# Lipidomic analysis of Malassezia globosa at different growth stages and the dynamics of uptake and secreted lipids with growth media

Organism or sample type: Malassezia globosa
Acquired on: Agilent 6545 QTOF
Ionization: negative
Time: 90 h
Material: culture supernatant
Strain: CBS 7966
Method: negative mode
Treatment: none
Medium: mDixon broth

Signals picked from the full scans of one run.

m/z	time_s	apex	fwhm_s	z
565.380	1398	5.5e3	8	1
501.363	1398	3.5e3	7	-
204.001	1399	3.4e3	8	-
459.315	1400	6.4e3	10	1
1750.413	1407	3.6e3	5	1
515.323	1418	3.3e3	25	-
1009.759	1420	4.9e3	4	1
487.310	1421	4.3e4	27	-
658.398	1427	8.3e3	11	-
290.055	1428	6.0e3	6	-
145.049	1428	3.7e3	6	-
457.300	1428	1.4e4	7	-
762.603	1428	7.5e3	9	-
165.041	1428	6.6e3	5	-
204.000	1428	4.1e3	8	-
458.310	1428	3.5e3	5	-
219.049	1428	1.0e4	5	-
429.268	1428	8.2e3	7	1
239.060	1429	8.3e3	5	-
291.051	1429	8.1e3	5	1
456.303	1429	3.7e3	7	-
313.079	1429	6.6e3	4	1
218.053	1429	5.7e3	5	-
191.000	1429	3.6e3	5	-
761.600	1430	1.2e4	8	-
445.318	1430	3.7e3	40	-
204.997	1430	7.2e3	10	-
223.029	1430	6.8e3	8	-
565.380	1430	5.0e3	9	1
529.465	1430	3.2e3	5	-
763.602	1430	3.6e3	9	-
417.323	1431	5.9e3	16	-
657.395	1432	1.6e4	11	-
1823.431	1432	8.4e3	4	1
297.048	1432	5.1e3	6	-
371.067	1432	3.2e3	5	-
293.179	1449	4.5e3	20	-
1898.451	1450	2.8e4	3	1
1897.450	1450	1.4e4	4	-
371.067	1450	5.1e3	5	-
